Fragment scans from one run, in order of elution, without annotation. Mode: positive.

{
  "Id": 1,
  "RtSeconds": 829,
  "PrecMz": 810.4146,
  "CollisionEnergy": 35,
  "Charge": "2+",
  "mass_to_charge": [665.8420, 666.3431, 679.8398, 680.3414, 680.8420, 722.3837, 722.8856, 736.3821, 736.8824, 737.3845, 787.9050, 788.4062, 1065.5221, 1066.5254, 1164.5912, 1165.5959, 1221.6124, 1222.6172],
  "I": [22, 17, 71, 53, 19, 17, 14, 100, 69, 25, 16, 11, 14, 9, 33, 20, 16, 12]
}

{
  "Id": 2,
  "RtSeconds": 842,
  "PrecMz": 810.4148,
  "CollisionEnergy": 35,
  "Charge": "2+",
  "mass_to_charge": [665.8425, 666.3437, 679.8401, 680.3418, 680.8423, 722.3846, 722.8867, 736.3824, 736.8829, 737.3848, 787.9047, 788.4064, 994.4865, 1065.5234, 1164.5916, 1165.5957, 1221.6136, 1222.6184],
  "I": [28, 22, 79, 62, 22, 18, 15, 100, 72, 29, 15, 11, 9, 17, 40, 26, 21, 14]
}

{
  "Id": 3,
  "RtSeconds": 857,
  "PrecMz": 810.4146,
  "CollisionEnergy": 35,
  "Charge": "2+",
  "mass_to_charge": [665.8424, 666.3435, 666.8459, 679.8400, 680.3416, 680.8422, 722.3847, 722.8862, 736.3822, 736.8828, 737.3848, 787.9049, 788.4058, 1065.5232, 1164.5913, 1165.5959, 1221.6134, 1222.6178],
  "I": [24, 20, 9, 69, 56, 20, 17, 15, 100, 72, 26, 16, 11, 14, 33, 22, 15, 12]
}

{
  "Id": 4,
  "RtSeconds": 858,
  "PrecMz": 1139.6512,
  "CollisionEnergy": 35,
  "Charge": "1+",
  "mass_to_charge": [879.4795, 880.4822, 914.5148, 915.5192, 1010.5724, 1011.5763, 1012.5768, 1053.6166, 1054.6199, 1055.6216, 1081.6102, 1082.6129, 1083.6136, 1111.6576, 1112.6604, 1121.6412, 1122.6429, 1123.6456],
  "I": [2, 1, 2, 1, 6, 4, 2, 5, 4, 2, 100, 65, 26, 3, 2, 38, 26, 11]
}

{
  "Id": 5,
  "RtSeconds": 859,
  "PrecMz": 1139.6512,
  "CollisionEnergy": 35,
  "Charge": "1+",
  "mass_to_charge": [879.4803, 914.5152, 915.5187, 1010.5726, 1011.5766, 1012.5773, 1053.6166, 1054.6195, 1055.6179, 1081.6105, 1082.6130, 1083.6139, 1111.6587, 1112.6592, 1121.6415, 1122.6434, 1123.6461],
  "I": [1, 2, 1, 6, 4, 1, 4, 3, 1, 100, 64, 27, 3, 2, 39, 27, 11]
}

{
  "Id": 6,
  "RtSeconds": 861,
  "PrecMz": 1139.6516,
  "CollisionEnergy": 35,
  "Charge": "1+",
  "mass_to_charge": [879.4794, 914.5156, 915.5202, 1010.5724, 1011.5764, 1053.6156, 1054.6189, 1077.6530, 1081.6105, 1082.6130, 1083.6150, 1111.6586, 1112.6586, 1121.6415, 1122.6434, 1123.6451],
  "I": [2, 2, 1, 6, 4, 4, 3, 1, 100, 62, 8, 3, 2, 38, 26, 3]
}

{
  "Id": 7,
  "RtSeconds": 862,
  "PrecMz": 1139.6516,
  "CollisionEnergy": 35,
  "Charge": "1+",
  "mass_to_charge": [879.4803, 914.5148, 915.5178, 1010.5731, 1011.5763, 1012.5783, 1053.6171, 1054.6194, 1055.6208, 1081.6105, 1082.6130, 1083.6136, 1084.6182, 1111.6578, 1112.6614, 1121.6415, 1122.6433, 1123.6461],
  "I": [2, 2, 1, 6, 4, 2, 4, 3, 2, 100, 63, 28, 3, 3, 2, 38, 26, 12]
}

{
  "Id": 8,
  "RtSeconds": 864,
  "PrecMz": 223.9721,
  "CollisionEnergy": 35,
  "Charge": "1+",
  "mass_to_charge": [94.9297, 205.9618, 206.9459],
  "I": [6, 100, 21]
}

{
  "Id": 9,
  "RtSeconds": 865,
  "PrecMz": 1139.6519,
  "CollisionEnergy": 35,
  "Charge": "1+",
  "mass_to_charge": [879.4798, 880.4790, 914.5146, 915.5192, 1010.5723, 1011.5765, 1053.6160, 1054.6199, 1081.6101, 1082.6125, 1083.6145, 1111.6580, 1112.6592, 1121.6410, 1122.6431, 1123.6458],
  "I": [2, 1, 2, 1, 6, 4, 4, 3, 100, 63, 9, 3, 2, 38, 26, 4]
}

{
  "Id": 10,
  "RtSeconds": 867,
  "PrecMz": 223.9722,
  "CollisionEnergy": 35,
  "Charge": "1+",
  "mass_to_charge": [94.9294, 205.9613, 206.9454],
  "I": [6, 100, 20]
}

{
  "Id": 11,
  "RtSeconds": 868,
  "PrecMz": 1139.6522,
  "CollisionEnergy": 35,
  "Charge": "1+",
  "mass_to_charge": [879.4795, 914.5140, 915.5175, 1010.5722, 1011.5762, 1053.6163, 1054.6194, 1081.6102, 1082.6128, 1083.6145, 1111.6571, 1112.6602, 1121.6414, 1122.6431, 1123.6465],
  "I": [2, 2, 1, 6, 4, 4, 3, 100, 63, 10, 3, 2, 38, 26, 4]
}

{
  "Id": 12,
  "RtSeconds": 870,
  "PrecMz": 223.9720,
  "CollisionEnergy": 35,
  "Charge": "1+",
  "mass_to_charge": [94.9296, 205.9616, 206.9457],
  "I": [6, 100, 20]
}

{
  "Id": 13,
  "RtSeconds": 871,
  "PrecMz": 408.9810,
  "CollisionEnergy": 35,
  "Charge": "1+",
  "mass_to_charge": [261.9279, 262.9315],
  "I": [100, 2]
}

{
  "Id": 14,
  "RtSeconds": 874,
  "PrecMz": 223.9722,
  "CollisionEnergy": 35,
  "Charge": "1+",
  "mass_to_charge": [94.9296, 205.9617, 206.9458],
  "I": [6, 100, 19]
}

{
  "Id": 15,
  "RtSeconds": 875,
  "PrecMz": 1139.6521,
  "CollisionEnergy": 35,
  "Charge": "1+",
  "mass_to_charge": [879.4773, 880.4825, 914.5150, 915.5178, 1010.5728, 1011.5768, 1012.5773, 1053.6163, 1054.6198, 1055.6190, 1081.6104, 1082.6129, 1083.6140, 1111.6570, 1112.6610, 1121.6411, 1122.6431, 1123.6461],
  "I": [2, 1, 2, 1, 6, 4, 1, 5, 4, 1, 100, 65, 20, 3, 2, 38, 26, 8]
}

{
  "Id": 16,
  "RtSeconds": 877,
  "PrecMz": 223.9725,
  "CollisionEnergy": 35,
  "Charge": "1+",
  "mass_to_charge": [94.9297, 205.9617, 206.9458],
  "I": [6, 100, 20]
}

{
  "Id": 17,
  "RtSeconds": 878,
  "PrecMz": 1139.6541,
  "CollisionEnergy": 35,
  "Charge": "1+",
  "mass_to_charge": [879.4799, 880.4828, 914.5139, 915.5185, 1010.5726, 1011.5766, 1012.5797, 1053.6162, 1054.6191, 1055.6206, 1081.6102, 1082.6127, 1083.6138, 1111.6572, 1112.6611, 1121.6411, 1122.6429, 1123.6460],
  "I": [2, 1, 2, 1, 6, 4, 1, 5, 4, 2, 100, 64, 24, 3, 2, 39, 26, 10]
}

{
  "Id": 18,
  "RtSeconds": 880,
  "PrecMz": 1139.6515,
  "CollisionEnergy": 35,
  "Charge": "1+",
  "mass_to_charge": [879.4782, 880.4818, 914.5150, 915.5163, 1010.5720, 1011.5767, 1053.6166, 1054.6190, 1081.6102, 1082.6128, 1083.6139, 1111.6577, 1112.6604, 1121.6414, 1122.6432, 1123.6461],
  "I": [2, 1, 2, 1, 6, 4, 5, 4, 100, 64, 17, 3, 2, 38, 26, 7]
}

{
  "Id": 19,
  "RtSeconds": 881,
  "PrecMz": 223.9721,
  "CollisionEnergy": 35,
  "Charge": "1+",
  "mass_to_charge": [94.9297, 205.9617, 206.9458],
  "I": [6, 100, 20]
}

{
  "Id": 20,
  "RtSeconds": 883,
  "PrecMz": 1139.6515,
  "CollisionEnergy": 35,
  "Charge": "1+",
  "mass_to_charge": [879.4787, 880.4808, 914.5146, 915.5192, 1010.5723, 1011.5762, 1012.5768, 1053.6167, 1054.6191, 1055.6190, 1081.6104, 1082.6128, 1083.6139, 1111.6573, 1112.6615, 1121.6412, 1122.6431, 1123.6460],
  "I": [2, 1, 3, 1, 6, 4, 1, 5, 3, 1, 100, 63, 23, 3, 2, 38, 26, 9]
}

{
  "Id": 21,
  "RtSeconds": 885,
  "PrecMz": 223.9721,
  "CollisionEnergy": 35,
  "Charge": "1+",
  "mass_to_charge": [94.9297, 205.9618, 206.9459],
  "I": [6, 100, 19]
}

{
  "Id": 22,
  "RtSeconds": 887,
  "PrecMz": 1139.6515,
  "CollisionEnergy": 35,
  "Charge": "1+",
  "mass_to_charge": [879.4774, 914.5158, 915.5164, 1010.5720, 1011.5768, 1053.6165, 1054.6201, 1081.6104, 1082.6129, 1083.6149, 1111.6573, 1112.6606, 1121.6415, 1122.6432, 1123.6454],
  "I": [2, 2, 1, 6, 4, 4, 3, 100, 63, 8, 3, 2, 38, 25, 3]
}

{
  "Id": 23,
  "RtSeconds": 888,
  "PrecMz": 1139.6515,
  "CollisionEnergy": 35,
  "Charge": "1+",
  "mass_to_charge": [879.4783, 914.5151, 1010.5726, 1011.5766, 1012.5779, 1053.6162, 1054.6194, 1055.6222, 1081.6104, 1082.6129, 1083.6135, 1084.6183, 1111.6573, 1112.6602, 1121.6414, 1122.6431, 1123.6461, 1124.6475],
  "I": [2, 2, 6, 4, 2, 4, 3, 2, 100, 64, 28, 3, 3, 2, 39, 26, 12, 1]
}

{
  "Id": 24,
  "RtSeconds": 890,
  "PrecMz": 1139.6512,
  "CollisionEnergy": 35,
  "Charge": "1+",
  "mass_to_charge": [879.4798, 880.4844, 914.5150, 915.5172, 1010.5726, 1011.5765, 1053.6165, 1054.6199, 1055.6198, 1081.6104, 1082.6128, 1083.6141, 1111.6575, 1112.6620, 1121.6412, 1122.6432, 1123.6462],
  "I": [2, 1, 2, 1, 6, 4, 5, 3, 1, 100, 63, 18, 3, 2, 37, 25, 8]
}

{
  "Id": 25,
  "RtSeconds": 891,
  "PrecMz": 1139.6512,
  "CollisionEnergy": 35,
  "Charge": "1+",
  "mass_to_charge": [879.4771, 914.5161, 915.5196, 1010.5723, 1011.5765, 1012.5754, 1053.6161, 1054.6198, 1055.6210, 1081.6104, 1082.6132, 1083.6139, 1111.6566, 1112.6594, 1121.6416, 1122.6434, 1123.6464],
  "I": [1, 2, 1, 6, 4, 1, 4, 3, 2, 100, 65, 28, 3, 2, 39, 26, 12]
}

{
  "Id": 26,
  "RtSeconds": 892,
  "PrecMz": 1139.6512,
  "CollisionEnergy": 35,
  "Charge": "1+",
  "mass_to_charge": [879.4794, 914.5156, 1010.5727, 1011.5762, 1012.5786, 1053.6168, 1054.6199, 1055.6205, 1081.6104, 1082.6129, 1083.6134, 1084.6180, 1111.6581, 1112.6614, 1121.6412, 1122.6431, 1123.6459, 1124.6460],
  "I": [2, 2, 7, 4, 2, 5, 4, 2, 100, 65, 28, 4, 3, 2, 38, 26, 12, 2]
}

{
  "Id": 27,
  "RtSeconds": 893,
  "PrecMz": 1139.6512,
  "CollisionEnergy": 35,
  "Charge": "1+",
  "mass_to_charge": [879.4809, 914.5155, 915.5181, 1010.5724, 1011.5764, 1012.5799, 1053.6163, 1054.6189, 1055.6232, 1081.6104, 1082.6129, 1083.6138, 1111.6565, 1112.6602, 1121.6414, 1122.6433, 1123.6460],
  "I": [1, 2, 1, 6, 4, 2, 4, 3, 1, 100, 64, 28, 3, 2, 39, 26, 12]
}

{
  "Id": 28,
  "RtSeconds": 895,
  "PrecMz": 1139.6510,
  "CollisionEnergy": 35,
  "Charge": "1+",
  "mass_to_charge": [879.4785, 914.5153, 915.5159, 1010.5727, 1011.5766, 1012.5776, 1053.6165, 1054.6198, 1055.6208, 1081.6104, 1082.6130, 1083.6136, 1084.6178, 1111.6575, 1112.6593, 1121.6414, 1122.6428, 1123.6460],
  "I": [2, 2, 1, 6, 4, 2, 5, 4, 2, 100, 65, 28, 2, 3, 2, 38, 26, 12]
}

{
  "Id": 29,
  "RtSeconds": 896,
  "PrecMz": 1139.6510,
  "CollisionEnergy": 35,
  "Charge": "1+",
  "mass_to_charge": [879.4788, 914.5143, 915.5170, 1010.5728, 1011.5770, 1012.5798, 1053.6160, 1054.6188, 1055.6216, 1081.6102, 1082.6128, 1083.6136, 1111.6588, 1112.6610, 1121.6412, 1122.6432, 1123.6460],
  "I": [1, 2, 1, 6, 4, 2, 4, 3, 1, 100, 64, 27, 3, 2, 38, 26, 12]
}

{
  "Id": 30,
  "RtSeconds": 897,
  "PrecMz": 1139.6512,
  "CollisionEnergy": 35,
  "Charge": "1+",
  "mass_to_charge": [879.4788, 914.5144, 915.5166, 1010.5732, 1011.5771, 1053.6165, 1054.6196, 1081.6104, 1082.6130, 1083.6152, 1111.6573, 1112.6604, 1121.6415, 1122.6434, 1123.6450],
  "I": [2, 2, 1, 6, 4, 5, 3, 100, 63, 8, 3, 2, 38, 26, 3]
}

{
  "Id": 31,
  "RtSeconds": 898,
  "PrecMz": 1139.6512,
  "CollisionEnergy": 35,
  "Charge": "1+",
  "mass_to_charge": [879.4780, 880.4796, 914.5157, 915.5179, 1010.5727, 1011.5765, 1012.5774, 1053.6157, 1054.6196, 1055.6215, 1081.6104, 1082.6129, 1083.6139, 1111.6580, 1112.6606, 1121.6414, 1122.6431, 1123.6460],
  "I": [1, 1, 2, 1, 6, 4, 2, 4, 3, 1, 100, 64, 27, 3, 2, 38, 26, 11]
}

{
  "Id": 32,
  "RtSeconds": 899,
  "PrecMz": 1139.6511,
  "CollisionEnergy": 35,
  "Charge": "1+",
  "mass_to_charge": [879.4792, 880.4822, 914.5148, 1010.5724, 1011.5762, 1012.5788, 1053.6168, 1054.6191, 1055.6205, 1081.6104, 1082.6129, 1083.6135, 1084.6191, 1111.6572, 1112.6610, 1121.6414, 1122.6431, 1123.6460],
  "I": [2, 1, 2, 6, 4, 2, 5, 4, 2, 100, 65, 28, 3, 3, 2, 38, 26, 12]
}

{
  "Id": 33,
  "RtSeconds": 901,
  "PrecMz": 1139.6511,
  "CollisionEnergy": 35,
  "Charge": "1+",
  "mass_to_charge": [879.4788, 914.5151, 915.5204, 1010.5726, 1011.5764, 1012.5788, 1053.6162, 1054.6202, 1055.6207, 1081.6104, 1082.6129, 1083.6136, 1084.6213, 1111.6573, 1112.6594, 1121.6412, 1122.6431, 1123.6459],
  "I": [2, 2, 1, 6, 4, 2, 4, 3, 2, 100, 64, 28, 1, 3, 2, 38, 26, 12]
}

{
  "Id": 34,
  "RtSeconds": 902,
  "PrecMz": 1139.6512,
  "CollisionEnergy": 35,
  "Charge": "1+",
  "mass_to_charge": [879.4792, 914.5150, 915.5179, 1010.5727, 1011.5766, 1012.5799, 1053.6163, 1054.6194, 1055.6205, 1081.6104, 1082.6130, 1083.6135, 1084.6188, 1111.6580, 1112.6605, 1121.6415, 1122.6432, 1123.6461],
  "I": [2, 2, 1, 6, 4, 2, 5, 4, 2, 100, 63, 28, 2, 3, 2, 38, 26, 11]
}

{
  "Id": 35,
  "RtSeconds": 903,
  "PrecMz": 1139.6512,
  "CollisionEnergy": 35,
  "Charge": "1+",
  "mass_to_charge": [879.4782, 880.4814, 914.5154, 915.5179, 1010.5726, 1011.5756, 1012.5783, 1053.6160, 1054.6195, 1055.6268, 1081.6104, 1082.6130, 1083.6139, 1111.6577, 1112.6616, 1121.6415, 1122.6433, 1123.6460],
  "I": [1, 1, 2, 1, 6, 4, 1, 4, 3, 1, 100, 64, 27, 3, 2, 39, 26, 12]
}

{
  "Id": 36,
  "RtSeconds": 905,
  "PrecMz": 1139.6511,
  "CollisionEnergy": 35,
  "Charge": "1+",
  "mass_to_charge": [879.4799, 914.5150, 915.5164, 1010.5732, 1011.5762, 1053.6171, 1054.6201, 1081.6105, 1082.6130, 1083.6144, 1111.6573, 1112.6625, 1121.6415, 1122.6433, 1123.6467],
  "I": [2, 2, 1, 6, 4, 5, 3, 100, 62, 15, 3, 2, 38, 26, 6]
}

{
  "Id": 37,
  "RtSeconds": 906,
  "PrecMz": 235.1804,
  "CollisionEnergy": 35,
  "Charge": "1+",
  "mass_to_charge": [86.0964],
  "I": [100]
}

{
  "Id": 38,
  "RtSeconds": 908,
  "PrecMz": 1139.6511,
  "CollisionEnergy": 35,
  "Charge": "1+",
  "mass_to_charge": [879.4796, 914.5146, 915.5193, 1010.5724, 1011.5768, 1012.5780, 1053.6167, 1054.6199, 1055.6218, 1081.6105, 1082.6130, 1083.6136, 1084.6199, 1111.6583, 1112.6608, 1121.6415, 1122.6432, 1123.6460],
  "I": [2, 2, 1, 6, 4, 2, 5, 4, 2, 100, 65, 28, 2, 3, 2, 38, 26, 11]
}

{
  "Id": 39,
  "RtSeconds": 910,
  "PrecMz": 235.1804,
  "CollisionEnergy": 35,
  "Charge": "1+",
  "mass_to_charge": [86.0964],
  "I": [100]
}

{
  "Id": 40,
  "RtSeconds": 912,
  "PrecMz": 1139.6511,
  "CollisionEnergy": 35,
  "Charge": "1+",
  "mass_to_charge": [879.4785, 914.5151, 1010.5727, 1011.5764, 1012.5784, 1053.6172, 1054.6194, 1055.6213, 1081.6104, 1082.6132, 1083.6135, 1084.6184, 1111.6577, 1112.6600, 1121.6414, 1122.6431, 1123.6459, 1124.6475],
  "I": [2, 2, 6, 4, 2, 5, 4, 2, 100, 64, 28, 4, 3, 2, 38, 26, 12, 2]
}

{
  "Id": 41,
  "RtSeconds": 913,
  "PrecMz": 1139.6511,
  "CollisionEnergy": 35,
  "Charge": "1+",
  "mass_to_charge": [879.4778, 914.5146, 915.5191, 1010.5726, 1011.5765, 1012.5790, 1053.6168, 1054.6193, 1055.6221, 1081.6104, 1082.6129, 1083.6140, 1084.6205, 1111.6571, 1112.6600, 1121.6415, 1122.6433, 1123.6460],
  "I": [1, 2, 1, 6, 4, 2, 4, 3, 1, 100, 64, 27, 1, 3, 2, 38, 26, 12]
}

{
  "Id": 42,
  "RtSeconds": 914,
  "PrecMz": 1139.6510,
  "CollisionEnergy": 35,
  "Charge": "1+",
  "mass_to_charge": [879.4788, 914.5149, 915.5185, 1010.5725, 1011.5762, 1012.5779, 1053.6165, 1054.6195, 1055.6218, 1077.6554, 1081.6104, 1082.6130, 1083.6138, 1111.6581, 1112.6606, 1121.6414, 1122.6432, 1123.6464],
  "I": [2, 2, 1, 6, 4, 2, 5, 4, 2, 1, 100, 64, 26, 3, 2, 38, 26, 11]
}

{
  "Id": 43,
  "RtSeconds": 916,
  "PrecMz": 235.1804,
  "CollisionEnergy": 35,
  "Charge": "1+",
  "mass_to_charge": [86.0964],
  "I": [100]
}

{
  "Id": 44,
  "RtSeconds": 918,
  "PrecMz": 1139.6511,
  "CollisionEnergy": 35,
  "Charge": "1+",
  "mass_to_charge": [879.4793, 880.4815, 914.5155, 915.5186, 1010.5721, 1011.5767, 1053.6165, 1054.6191, 1077.6534, 1081.6102, 1082.6129, 1083.6147, 1111.6582, 1112.6620, 1121.6414, 1122.6431, 1123.6461],
  "I": [2, 1, 2, 1, 6, 4, 5, 3, 1, 100, 63, 9, 3, 2, 39, 26, 3]
}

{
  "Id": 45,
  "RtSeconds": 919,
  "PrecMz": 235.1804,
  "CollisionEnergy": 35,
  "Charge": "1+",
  "mass_to_charge": [86.0964],
  "I": [100]
}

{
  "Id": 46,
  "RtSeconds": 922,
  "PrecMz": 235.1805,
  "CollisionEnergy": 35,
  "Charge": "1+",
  "mass_to_charge": [86.0964],
  "I": [100]
}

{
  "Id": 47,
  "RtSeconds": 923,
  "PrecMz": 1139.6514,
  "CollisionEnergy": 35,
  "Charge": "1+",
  "mass_to_charge": [879.4785, 880.4803, 914.5151, 915.5189, 1010.5723, 1011.5756, 1053.6163, 1054.6191, 1081.6101, 1082.6125, 1083.6140, 1111.6577, 1112.6608, 1121.6410, 1122.6428, 1123.6459],
  "I": [2, 1, 2, 1, 6, 4, 5, 4, 100, 68, 14, 3, 2, 38, 28, 6]
}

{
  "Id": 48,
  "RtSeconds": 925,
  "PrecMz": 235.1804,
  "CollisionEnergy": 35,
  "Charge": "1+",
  "mass_to_charge": [86.0964],
  "I": [100]
}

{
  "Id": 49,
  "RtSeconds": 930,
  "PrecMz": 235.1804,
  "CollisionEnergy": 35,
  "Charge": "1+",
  "mass_to_charge": [86.0964],
  "I": [100]
}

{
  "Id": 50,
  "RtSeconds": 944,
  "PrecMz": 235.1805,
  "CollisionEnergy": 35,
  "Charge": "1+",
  "mass_to_charge": [86.0964],
  "I": [100]
}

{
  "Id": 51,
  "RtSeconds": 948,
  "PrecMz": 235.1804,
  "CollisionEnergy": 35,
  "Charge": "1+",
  "mass_to_charge": [86.0964],
  "I": [100]
}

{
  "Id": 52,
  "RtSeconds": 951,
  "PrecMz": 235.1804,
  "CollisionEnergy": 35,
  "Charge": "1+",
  "mass_to_charge": [86.0964],
  "I": [100]
}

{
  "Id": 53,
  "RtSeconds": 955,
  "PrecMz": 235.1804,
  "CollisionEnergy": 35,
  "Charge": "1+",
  "mass_to_charge": [86.0964],
  "I": [100]
}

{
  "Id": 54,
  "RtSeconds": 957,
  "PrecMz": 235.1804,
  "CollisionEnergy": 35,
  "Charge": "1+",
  "mass_to_charge": [86.0964],
  "I": [100]
}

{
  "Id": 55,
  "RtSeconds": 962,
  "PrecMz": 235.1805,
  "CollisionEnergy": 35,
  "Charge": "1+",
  "mass_to_charge": [86.0964],
  "I": [100]
}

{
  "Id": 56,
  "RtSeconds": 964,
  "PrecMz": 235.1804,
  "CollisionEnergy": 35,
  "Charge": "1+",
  "mass_to_charge": [86.0964],
  "I": [100]
}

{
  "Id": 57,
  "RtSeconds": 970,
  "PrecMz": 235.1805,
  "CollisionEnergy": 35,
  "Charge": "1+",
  "mass_to_charge": [86.0964],
  "I": [100]
}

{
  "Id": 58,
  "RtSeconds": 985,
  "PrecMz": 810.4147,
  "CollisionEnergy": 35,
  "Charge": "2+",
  "mass_to_charge": [665.8423, 666.3435, 679.8399, 680.3415, 680.8420, 722.3842, 722.8863, 736.3821, 736.8825, 737.3847, 787.9047, 788.4062, 1065.5231, 1066.5254, 1164.5913, 1165.5957, 1221.6132, 1222.6177],
  "I": [26, 20, 73, 58, 21, 19, 13, 100, 68, 26, 15, 11, 14, 9, 35, 22, 18, 13]
}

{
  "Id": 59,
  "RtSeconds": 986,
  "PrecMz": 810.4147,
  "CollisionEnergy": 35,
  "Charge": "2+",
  "mass_to_charge": [665.8425, 666.3437, 679.8400, 680.3416, 680.8424, 722.3845, 722.8867, 736.3823, 736.8828, 737.3846, 787.9053, 788.4056, 1065.5236, 1066.5261, 1164.5916, 1165.5956, 1221.6139, 1222.6179],
  "I": [28, 22, 75, 60, 22, 19, 14, 100, 72, 27, 15, 10, 15, 9, 38, 25, 20, 14]
}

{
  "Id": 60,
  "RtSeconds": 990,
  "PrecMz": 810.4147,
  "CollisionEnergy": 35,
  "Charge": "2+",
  "mass_to_charge": [665.8425, 666.3435, 679.8400, 680.3416, 680.8422, 722.3844, 722.8864, 736.3822, 736.8828, 737.3848, 787.9052, 788.4062, 1065.5226, 1066.5258, 1164.5913, 1165.5958, 1221.6135, 1222.6173],
  "I": [25, 19, 74, 56, 20, 17, 14, 100, 69, 26, 15, 11, 15, 8, 34, 23, 17, 12]
}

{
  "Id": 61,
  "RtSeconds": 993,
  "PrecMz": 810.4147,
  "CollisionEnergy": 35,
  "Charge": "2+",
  "mass_to_charge": [665.8422, 666.3431, 679.8400, 680.3416, 680.8419, 722.3842, 722.8860, 736.3821, 736.8826, 737.3848, 787.9050, 788.4063, 1065.5233, 1066.5259, 1164.5914, 1165.5958, 1221.6133, 1222.6180],
  "I": [24, 18, 71, 55, 20, 17, 13, 100, 68, 22, 16, 11, 14, 8, 32, 21, 15, 11]
}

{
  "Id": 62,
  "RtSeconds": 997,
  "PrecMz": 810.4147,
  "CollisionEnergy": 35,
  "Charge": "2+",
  "mass_to_charge": [665.8424, 666.3435, 679.8399, 680.3417, 680.8419, 722.3845, 722.8863, 736.3821, 736.8826, 737.3846, 787.9045, 788.4059, 1065.5231, 1066.5259, 1164.5914, 1165.5958, 1221.6129, 1222.6179],
  "I": [28, 21, 78, 60, 22, 19, 16, 100, 73, 29, 14, 11, 16, 10, 39, 24, 20, 15]
}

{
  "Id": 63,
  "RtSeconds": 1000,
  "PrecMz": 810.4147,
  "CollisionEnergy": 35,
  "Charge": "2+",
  "mass_to_charge": [665.8423, 666.3433, 679.8398, 680.3415, 680.8419, 722.3842, 722.8859, 736.3821, 736.8826, 737.3848, 787.9049, 788.4059, 1065.5226, 1066.5262, 1164.5912, 1165.5957, 1221.6132, 1222.6169],
  "I": [26, 20, 76, 57, 20, 17, 15, 100, 71, 26, 16, 10, 14, 8, 36, 22, 17, 13]
}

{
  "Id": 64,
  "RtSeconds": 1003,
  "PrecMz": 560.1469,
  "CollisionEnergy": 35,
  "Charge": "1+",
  "mass_to_charge": [162.0410, 164.0567, 190.0359, 208.0464, 209.0509, 370.0993],
  "I": [1, 2, 5, 100, 8, 5]
}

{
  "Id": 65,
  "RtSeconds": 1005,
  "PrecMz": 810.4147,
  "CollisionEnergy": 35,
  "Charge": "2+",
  "mass_to_charge": [665.8424, 666.3438, 679.8401, 680.3418, 680.8422, 722.3847, 722.8865, 736.3824, 736.8828, 737.3847, 787.9047, 788.4066, 1065.5229, 1066.5266, 1164.5917, 1165.5961, 1221.6133, 1222.6180],
  "I": [29, 22, 81, 61, 21, 19, 16, 100, 71, 29, 16, 12, 17, 10, 40, 26, 21, 15]
}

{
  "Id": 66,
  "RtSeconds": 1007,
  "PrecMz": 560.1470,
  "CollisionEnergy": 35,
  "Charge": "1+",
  "mass_to_charge": [162.0411, 164.0567, 190.0360, 208.0464, 209.0509, 370.0994, 371.1026],
  "I": [1, 2, 5, 100, 7, 5, 1]
}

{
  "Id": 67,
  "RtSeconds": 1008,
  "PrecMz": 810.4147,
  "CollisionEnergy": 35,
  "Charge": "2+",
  "mass_to_charge": [665.8422, 666.3433, 666.8460, 679.8399, 680.3416, 680.8419, 722.3842, 722.8859, 736.3821, 736.8827, 737.3845, 787.9050, 788.4065, 1065.5228, 1164.5909, 1165.5953, 1221.6129, 1222.6171],
  "I": [24, 19, 8, 72, 55, 20, 19, 14, 100, 70, 26, 16, 11, 15, 36, 22, 17, 13]
}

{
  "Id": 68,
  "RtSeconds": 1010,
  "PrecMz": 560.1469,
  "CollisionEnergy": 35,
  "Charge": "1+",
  "mass_to_charge": [162.0412, 164.0567, 190.0360, 208.0464, 209.0509, 370.0994, 371.1028],
  "I": [1, 2, 5, 100, 7, 5, 1]
}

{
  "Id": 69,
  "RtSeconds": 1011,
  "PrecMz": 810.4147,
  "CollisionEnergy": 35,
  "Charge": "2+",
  "mass_to_charge": [665.8423, 666.3436, 679.8400, 680.3415, 680.8421, 722.3845, 722.8859, 736.3822, 736.8827, 737.3846, 787.9048, 788.4059, 1065.5234, 1066.5266, 1164.5913, 1165.5962, 1221.6130, 1222.6185],
  "I": [27, 22, 80, 61, 23, 19, 16, 100, 73, 28, 15, 11, 17, 9, 39, 25, 21, 14]
}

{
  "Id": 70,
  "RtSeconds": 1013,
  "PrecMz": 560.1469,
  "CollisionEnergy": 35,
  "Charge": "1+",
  "mass_to_charge": [162.0410, 164.0567, 190.0360, 208.0464, 209.0509, 370.0994, 371.1027],
  "I": [1, 2, 4, 100, 8, 5, 1]
}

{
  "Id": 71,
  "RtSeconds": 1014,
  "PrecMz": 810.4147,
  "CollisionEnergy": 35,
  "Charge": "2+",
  "mass_to_charge": [665.8422, 666.3435, 679.8399, 680.3416, 680.8420, 722.3842, 722.8863, 736.3821, 736.8826, 737.3847, 787.9046, 788.4069, 1065.5226, 1066.5264, 1164.5917, 1165.5956, 1221.6130, 1222.6168],
  "I": [24, 18, 72, 57, 20, 17, 14, 100, 68, 25, 16, 11, 15, 8, 34, 21, 16, 12]
}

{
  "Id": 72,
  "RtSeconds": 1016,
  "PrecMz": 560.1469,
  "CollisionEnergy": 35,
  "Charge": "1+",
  "mass_to_charge": [162.0412, 164.0568, 190.0360, 208.0464, 209.0510, 370.0994, 371.1025],
  "I": [1, 2, 5, 100, 7, 5, 1]
}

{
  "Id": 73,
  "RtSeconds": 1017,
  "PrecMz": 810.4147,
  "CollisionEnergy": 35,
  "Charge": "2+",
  "mass_to_charge": [665.8423, 666.3436, 679.8400, 680.3417, 680.8421, 722.3843, 722.8862, 736.3823, 736.8826, 737.3848, 787.9047, 788.4061, 1065.5236, 1066.5256, 1164.5914, 1165.5957, 1221.6130, 1222.6174],
  "I": [34, 25, 85, 65, 24, 20, 17, 100, 77, 32, 13, 11, 18, 11, 44, 28, 23, 17]
}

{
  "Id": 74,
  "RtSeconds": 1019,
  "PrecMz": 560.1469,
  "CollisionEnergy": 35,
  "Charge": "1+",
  "mass_to_charge": [162.0413, 164.0568, 190.0360, 208.0464, 209.0509, 370.0993],
  "I": [1, 2, 5, 100, 8, 5]
}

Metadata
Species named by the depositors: Synechocystis sp. PCC 6803
Mass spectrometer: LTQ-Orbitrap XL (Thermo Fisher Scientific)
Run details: strain: PCC 6803; organism: Synechocystis sp. PCC 6803
Project: Synechocystis sp. metabolite analysis
